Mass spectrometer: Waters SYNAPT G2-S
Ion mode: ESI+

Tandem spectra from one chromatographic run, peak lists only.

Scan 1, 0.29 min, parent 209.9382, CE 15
60.988 = 2323; 114.009 = 2424; 130.978 = 2524; 132.900 = 2512; 132.904 = 3245; 133.904 = 4443;
134.895 = 2507; 149.906 = 2122; 150.915 = 10000; 153.983 = 2727; 167.912 = 2297; 167.918 = 4604;
169.905 = 3132; 179.921 = 4141

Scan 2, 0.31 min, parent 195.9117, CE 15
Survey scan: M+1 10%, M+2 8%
95.864 = 4075; 100.094 = 5127; 102.033 = 4614; 122.949 = 10000; 128.967 = 8975; 133.835 = 5898;
133.913 = 6665; 137.893 = 3589; 145.911 = 6665; 156.963 = 9229; 171.043 = 4871; 184.890 = 4871

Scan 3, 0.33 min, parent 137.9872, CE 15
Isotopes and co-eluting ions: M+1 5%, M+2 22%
50.060 = 9023; 79.053 = 4243; 96.964 = 4243; 103.009 = 10000

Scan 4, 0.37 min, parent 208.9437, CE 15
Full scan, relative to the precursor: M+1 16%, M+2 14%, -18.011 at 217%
120.951 = 5171; 130.975 = 4661; 132.904 = 4067; 132.918 = 3389; 149.902 = 5269; 149.907 = 4900;
150.905 = 3811; 150.914 = 4221; 166.075 = 2542; 167.917 = 10000; 168.926 = 2966; 170.923 = 2288;
178.998 = 3306; 185.924 = 2203

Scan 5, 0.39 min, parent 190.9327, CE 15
51.902 = 4707; 56.942 = 3088; 68.057 = 5884; 77.036 = 2793; 77.054 = 5283; 97.916 = 8384;
101.059 = 6323; 132.905 = 4504; 132.910 = 4873; 134.996 = 4119; 151.035 = 3823; 152.109 = 4707;
153.173 = 4854; 164.873 = 10000

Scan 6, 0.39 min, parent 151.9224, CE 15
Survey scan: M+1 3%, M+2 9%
67.385 = 4392; 90.097 = 4563; 113.964 = 5776; 117.896 = 10000; 122.289 = 6997; 128.266 = 9126

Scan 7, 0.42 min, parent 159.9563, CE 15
89.944 = 6973; 149.696 = 10000

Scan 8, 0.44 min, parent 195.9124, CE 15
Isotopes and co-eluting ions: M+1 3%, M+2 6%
55.004 = 8335; 67.935 = 3455; 90.950 = 2859; 94.045 = 3455; 98.070 = 4644; 106.113 = 10000;
118.950 = 2976; 119.093 = 4385; 120.923 = 4644; 136.921 = 3735; 142.923 = 3335; 152.093 = 3096;
169.056 = 3215; 180.018 = 7383

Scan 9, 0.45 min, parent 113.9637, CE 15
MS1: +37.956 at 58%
96.724 = 10000

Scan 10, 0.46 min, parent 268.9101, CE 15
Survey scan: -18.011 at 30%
109.895 = 2397; 128.896 = 4795; 150.919 = 5215; 160.075 = 3997; 161.876 = 3767; 166.935 = 5708;
167.921 = 5015; 172.859 = 3540; 184.866 = 4338; 192.869 = 2169; 210.881 = 10000; 219.910 = 4680;
227.899 = 3655; 236.898 = 5137

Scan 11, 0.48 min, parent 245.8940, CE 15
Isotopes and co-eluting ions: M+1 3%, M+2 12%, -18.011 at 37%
77.038 = 3650; 125.009 = 4597; 149.907 = 10000; 160.908 = 2520; 165.919 = 2520; 166.909 = 5933;
167.915 = 3262; 176.914 = 2668; 176.934 = 2817; 180.916 = 4744; 188.934 = 5635; 190.943 = 3560;
192.905 = 4150; 212.935 = 2668

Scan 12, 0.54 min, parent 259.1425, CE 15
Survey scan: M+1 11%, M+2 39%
112.145 = 2949; 118.923 = 2307; 128.996 = 3333; 149.905 = 10000; 155.049 = 2179; 156.007 = 4102;
168.924 = 4487; 179.851 = 2820; 195.971 = 3311; 204.875 = 3333; 212.925 = 2435; 214.069 = 4614;
224.837 = 2563; 243.173 = 2307

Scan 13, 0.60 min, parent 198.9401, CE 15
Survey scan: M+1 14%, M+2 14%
80.967 = 3181; 82.964 = 1329; 82.983 = 2573; 84.080 = 1460; 84.960 = 2346; 98.978 = 6016;
108.962 = 10000; 109.962 = 1829; 116.990 = 1199; 124.942 = 2874; 125.155 = 1642; 126.974 = 2686;
146.938 = 1956; 156.970 = 1105

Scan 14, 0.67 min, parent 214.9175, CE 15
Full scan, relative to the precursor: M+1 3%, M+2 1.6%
74.623 = 2059; 79.354 = 2207; 95.059 = 2646; 148.234 = 2927; 191.450 = 10000

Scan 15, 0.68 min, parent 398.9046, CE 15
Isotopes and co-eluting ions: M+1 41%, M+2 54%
112.894 = 5884; 112.898 = 3203; 114.892 = 3318; 152.088 = 2445; 196.868 = 10000; 196.878 = 3611;
201.933 = 5093; 212.843 = 6265; 218.859 = 2561; 245.053 = 2795; 263.969 = 2329; 294.886 = 2155;
318.813 = 2271; 362.791 = 3784

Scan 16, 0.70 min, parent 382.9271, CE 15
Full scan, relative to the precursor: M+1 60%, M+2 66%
112.898 = 4402; 119.927 = 1467; 140.911 = 1531; 146.903 = 2935; 176.012 = 2233; 186.914 = 3062;
223.020 = 2764; 223.025 = 10000; 234.962 = 2361; 235.027 = 1786; 237.964 = 2551; 251.043 = 1659;
259.260 = 2808; 324.840 = 1978

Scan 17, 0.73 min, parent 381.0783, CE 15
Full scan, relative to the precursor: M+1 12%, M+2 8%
50.003 = 639; 82.036 = 613; 90.043 = 690; 91.064 = 588; 100.020 = 588; 108.060 = 562;
116.128 = 588; 162.083 = 562; 181.858 = 1116; 202.888 = 605; 247.717 = 562; 282.196 = 605;
299.812 = 699; 381.077 = 10000

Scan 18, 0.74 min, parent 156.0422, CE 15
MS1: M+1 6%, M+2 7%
73.875 = 2849; 82.055 = 6650; 83.061 = 7407; 88.076 = 2849; 89.016 = 3420; 110.072 = 8140;
110.076 = 3518; 110.081 = 10000; 130.050 = 4180

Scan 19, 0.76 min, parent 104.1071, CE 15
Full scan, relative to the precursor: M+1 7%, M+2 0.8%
104.109 = 10000

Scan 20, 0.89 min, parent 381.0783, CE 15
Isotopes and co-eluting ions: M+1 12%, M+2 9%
83.062 = 2688; 110.072 = 10000; 147.057 = 1267; 177.068 = 1843; 182.064 = 2996; 191.116 = 1647;
191.121 = 1521; 207.092 = 1824; 209.170 = 1287; 242.080 = 1560; 275.173 = 1575; 295.102 = 1377;
338.201 = 1421; 381.078 = 6011

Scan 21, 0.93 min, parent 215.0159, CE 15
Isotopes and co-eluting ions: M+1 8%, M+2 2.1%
55.069 = 6323; 56.025 = 5845; 76.022 = 6040; 84.079 = 10000; 84.083 = 7729; 104.005 = 5654;
106.063 = 5273; 115.089 = 5640; 119.040 = 5078; 124.928 = 6519; 127.963 = 5557; 142.967 = 6230;
209.040 = 5176; 212.067 = 5845

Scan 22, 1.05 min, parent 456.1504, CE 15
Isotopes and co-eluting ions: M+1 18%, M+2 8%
63.006 = 4207; 81.034 = 4292; 84.045 = 4893; 97.054 = 3862; 126.058 = 4978; 135.897 = 4463;
142.051 = 4377; 201.061 = 5234; 234.101 = 5664; 240.097 = 4033; 276.086 = 10000; 276.094 = 5640;
294.100 = 4387; 399.173 = 4463

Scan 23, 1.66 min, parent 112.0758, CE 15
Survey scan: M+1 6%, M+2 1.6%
96.007 = 10000

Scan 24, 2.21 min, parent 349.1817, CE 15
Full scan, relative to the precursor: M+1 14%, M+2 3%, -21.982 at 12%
168.080 = 54; 349.182 = 10000

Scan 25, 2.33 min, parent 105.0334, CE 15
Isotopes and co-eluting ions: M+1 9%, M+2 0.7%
77.040 = 7334; 90.226 = 2500; 91.052 = 5166; 103.055 = 10000

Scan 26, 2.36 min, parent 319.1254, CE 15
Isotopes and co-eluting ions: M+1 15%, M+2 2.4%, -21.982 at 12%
68.063 = 6475; 105.071 = 7280; 116.050 = 4690; 118.067 = 4590; 123.042 = 4666; 144.043 = 10000;
146.059 = 7632; 160.114 = 4590; 187.884 = 9629; 216.099 = 4988; 220.185 = 4539; 231.108 = 4622;
301.115 = 7979; 319.127 = 7783

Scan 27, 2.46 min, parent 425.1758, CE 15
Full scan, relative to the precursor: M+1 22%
203.050 = 503; 204.053 = 537; 219.070 = 2311; 234.090 = 826; 234.096 = 922; 248.125 = 10000;
249.128 = 755; 249.146 = 2644; 250.140 = 1285; 250.149 = 561; 251.161 = 3977; 251.166 = 1278;
252.164 = 484; 425.179 = 2491

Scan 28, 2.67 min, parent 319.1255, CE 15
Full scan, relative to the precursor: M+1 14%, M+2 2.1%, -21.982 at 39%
84.082 = 5068; 105.069 = 8716; 107.088 = 6260; 120.081 = 7368; 130.064 = 4912; 143.072 = 6338;
148.074 = 5308; 150.057 = 10000; 158.102 = 4912; 159.094 = 7290; 170.061 = 8706; 177.051 = 6401;
255.111 = 5386; 257.097 = 5469

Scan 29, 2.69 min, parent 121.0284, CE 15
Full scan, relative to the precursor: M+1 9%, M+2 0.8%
91.055 = 10000; 103.054 = 6372; 107.049 = 2847

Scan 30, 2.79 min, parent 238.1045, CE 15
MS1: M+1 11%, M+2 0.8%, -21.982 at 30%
80.013 = 7700; 81.070 = 6196; 101.039 = 6016; 105.071 = 8760; 116.065 = 4070; 120.080 = 6372;
121.871 = 5132; 126.056 = 5801; 134.095 = 4160; 140.051 = 6016; 144.080 = 4868; 166.122 = 4868;
177.123 = 5664; 238.105 = 10000
